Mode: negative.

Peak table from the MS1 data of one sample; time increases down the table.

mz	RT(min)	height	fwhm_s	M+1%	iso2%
172.830	13.34	1.3e1	3	-	-
118.894	13.34	5.5e0	4	-	-
325.194	13.35	1.4e1	6	-	-
183.017	13.36	9.6e0	6	-	-
174.864	13.37	1.8e1	6	-	-
128.929	13.37	7.8e0	3	-	-
102.945	13.38	2.2e1	6	-	-
197.806	13.38	6.1e0	3	-	-
155.876	13.39	9.1e0	3	-	-
112.989	13.40	1.1e1	8	-	-
293.179	13.40	1.0e1	8	-	-
118.902	13.40	6.1e0	5	-	-
132.864	13.40	4.1e0	8	-	-
205.836	13.41	4.1e0	4	-	-
353.201	13.42	8.1e0	5	-	-
283.785	13.42	6.1e0	4	-	-
405.273	13.43	1.8e1	4	-	-
311.159	13.43	1.5e1	3	-	-
125.929	13.44	2.5e1	13	-	-
197.811	13.44	1.2e1	5	-	-
195.808	13.45	1.2e1	4	-	-
134.989	13.45	8.1e0	5	-	-
496.724	13.45	7.1e0	5	-	-
831.500	13.47	3.0e0	6	-	-
137.009	13.48	1.9e1	7	-	-
114.939	13.48	1.7e1	5	-	-
180.866	13.48	9.1e0	4	-	-
325.186	13.50	1.8e1	3	-	-
163.858	13.50	7.1e0	4	-	-
297.782	13.50	4.1e0	5	-	-
199.854	13.53	2.8e1	4	-	-
118.924	13.54	1.1e1	8	-	-
208.824	13.54	8.5e0	5	-	-
125.927	13.55	2.8e1	15	-	-
325.184	13.56	1.4e1	5	-	-
486.293	13.56	2.5e1	7	-	-
118.900	13.56	1.3e1	4	-	-
195.810	13.56	7.2e0	7	-	-
214.854	13.56	5.1e0	4	-	-
486.284	13.57	1.7e1	4	-	-
311.166	13.57	1.4e1	7	-	-
713.152	13.57	7.1e0	4	-	-
270.786	13.57	4.1e0	4	-	-
216.855	13.59	1.7e1	13	-	-
287.772	13.59	6.1e0	4	-	-
170.837	13.61	2.2e1	5	-	-
199.850	13.62	3.2e1	6	-	-
293.181	13.62	1.5e1	3	-	-
713.264	13.62	3.0e0	4	-	-
160.842	13.63	9.1e0	7	-	-
199.804	13.63	5.1e0	9	-	-
118.923	13.64	1.6e1	5	-	-
112.984	13.64	1.0e1	17	-	-
114.935	13.65	2.3e1	17	-	-
306.756	13.65	6.1e0	4	-	-
713.188	13.66	9.1e0	5	-	-
192.839	13.67	5.1e0	3	-	-
168.835	13.67	1.3e1	4	-	-
137.006	13.69	2.1e1	7	-	-
486.288	13.70	1.7e1	4	-	-
197.813	13.70	1.4e1	4	-	-
154.948	13.70	6.1e0	3	-	-
125.872	13.71	8.5e0	8	-	-
135.896	13.71	8.3e0	9	-	-
127.866	13.71	7.1e0	5	-	-
969.392	13.71	3.0e0	6	-	-
102.944	13.72	2.3e1	6	-	-
136.890	13.72	2.2e1	5	-	-
272.787	13.72	1.2e1	6	-	-
300.873	13.72	7.1e0	3	-	-
457.797	13.72	6.1e0	4	-	-
120.901	13.72	6.1e0	9	-	-
157.878	13.72	3.0e0	5	-	-
485.287	13.72	4.2e1	5	-	-
208.825	13.72	1.0e1	5	-	-
353.204	13.76	1.3e1	2	-	-
134.988	13.76	4.1e0	4	-	-
168.838	13.77	2.0e1	5	-	-
101.929	13.77	1.7e1	6	-	-
172.832	13.78	1.8e1	7	-	-
142.943	13.78	1.4e1	2	-	-
145.931	13.78	7.1e0	6	-	-
311.167	13.78	1.3e1	5	-	-
270.868	13.78	1.2e1	5	-	-
189.860	13.78	6.1e0	4	-	-
125.932	13.79	2.5e1	6	-	-
112.988	13.79	1.7e1	7	-	-
486.296	13.79	1.7e1	6	-	-
201.859	13.79	1.0e1	3	-	-
137.012	13.80	2.6e1	16	-	-
168.842	13.80	1.4e1	3	-	-
200.859	13.81	2.3e1	5	-	-
118.931	13.81	1.3e1	4	-	-
169.882	13.81	8.1e0	5	-	-
637.171	13.81	6.1e0	5	-	-
421.220	13.82	1.1e1	4	-	-
629.377	13.82	7.9e0	7	-	-
692.545	13.82	3.0e0	4	-	-
208.825	13.83	1.8e1	2	-	-
485.280	13.83	4.0e1	7	-	-
103.918	13.83	4.1e0	4	-	-
167.865	13.84	5.1e0	3	-	-
485.286	13.85	4.7e1	12	-	-
831.470	13.85	7.1e0	5	-	-
353.198	13.86	1.5e1	3	-	-
300.880	13.86	6.1e0	4	-	-
125.927	13.87	2.8e1	11	-	-
174.831	13.87	7.1e0	6	-	-
273.784	13.87	3.0e0	4	-	-
118.925	13.88	2.1e1	4	-	-
183.015	13.89	7.1e0	4	-	-
170.838	13.89	1.9e1	4	-	-
272.788	13.89	1.1e1	2	-	-
184.858	13.89	9.4e0	3	-	-
109.940	13.89	5.1e0	5	-	-
176.859	13.90	1.0e1	7	-	-
145.931	13.90	6.1e0	4	-	-
492.677	13.90	4.6e0	4	-	-
110.940	13.90	3.0e0	5	-	-
137.006	13.91	2.3e1	6	-	-
405.271	13.91	1.7e1	6	-	-
168.843	13.91	1.2e1	3	-	-
197.858	13.91	7.9e0	6	-	-
713.166	13.93	1.2e1	3	-	-
146.947	13.93	7.4e0	5	-	-
128.928	13.94	1.3e1	12	-	-
109.940	13.94	5.1e0	5	-	-
325.185	13.94	2.5e1	4	-	-
120.901	13.96	8.0e0	3	-	-
118.927	13.97	1.6e1	3	-	-
125.902	13.97	6.1e0	5	-	-
200.857	13.98	2.2e1	8	-	-
102.931	13.98	9.9e0	2	-	-
236.817	13.98	7.1e0	5	-	-
199.855	13.99	3.5e1	4	-	-
293.182	13.99	1.3e1	6	-	-
104.930	13.99	4.1e0	8	-	-
272.795	14.00	8.8e0	4	-	-
532.712	14.00	4.1e0	4	-	-
325.181	14.00	2.9e1	4	-	-
160.844	14.00	1.0e1	4	-	-
172.834	14.01	2.4e1	9	-	-
144.923	14.02	2.6e1	21	-	-
114.937	14.02	2.4e1	7	-	-
125.929	14.03	2.7e1	21	-	-
136.894	14.03	2.4e1	11	-	-
162.838	14.03	8.1e0	5	-	-
270.859	14.03	6.1e0	3	-	-
182.867	14.03	5.1e0	3	-	-
325.187	14.04	3.1e1	3	-	-
216.855	14.04	1.7e1	3	-	-
112.987	14.05	1.4e1	18	-	-
118.921	14.05	1.0e1	8	-	-
306.745	14.05	7.1e0	3	-	-
485.276	14.06	3.2e1	5	-	-
486.291	14.06	1.3e1	5	-	-
353.211	14.07	1.4e1	5	-	-
174.863	14.08	2.0e1	14	-	-
308.744	14.09	7.1e0	3	-	-
172.871	14.10	1.4e1	5	-	-
272.790	14.10	1.2e1	3	-	-
714.179	14.12	9.1e0	4	-	-
197.809	14.13	7.1e0	8	-	-
125.876	14.13	6.1e0	6	-	-
200.853	14.14	3.4e1	3	-	-
101.928	14.14	1.4e1	3	-	-
102.931	14.15	1.5e1	9	-	-
113.928	14.16	1.5e1	9	-	-
341.724	14.17	8.1e0	3	-	-
469.212	14.17	7.1e0	5	-	-
274.788	14.18	1.0e1	6	-	-
117.928	14.19	4.6e1	56	-	-
102.949	14.20	1.3e1	11	-	-
135.899	14.20	6.8e0	6	-	-
125.871	14.20	4.5e0	2	-	-
137.012	14.21	2.0e1	4	-	-
118.929	14.21	1.7e1	9	-	-
145.927	14.21	7.1e0	10	-	-
421.231	14.22	1.4e1	6	-	-
125.899	14.22	6.1e0	3	-	-
170.837	14.23	2.2e1	5	-	-
200.853	14.23	2.2e1	8	-	-
102.940	14.23	2.1e1	7	-	-
144.922	14.24	3.2e1	9	-	-
128.934	14.24	9.1e0	3	-	-
216.856	14.25	1.3e1	3	-	-
136.890	14.27	2.5e1	6	-	-
168.840	14.27	1.2e1	6	-	-
189.850	14.27	6.1e0	3	-	-
485.288	14.29	2.9e1	10	-	-
136.894	14.29	2.4e1	5	-	-
713.185	14.29	1.6e1	13	-	-
195.814	14.29	6.5e0	3	-	-
162.842	14.32	7.1e0	4	-	-
263.169	14.33	6.1e0	5	-	-
325.185	14.33	3.6e1	12	-	-
135.895	14.33	9.1e0	3	-	-
200.859	14.34	2.6e1	11	-	-
172.827	14.34	9.6e0	6	-	-
216.858	14.35	1.7e1	6	-	-
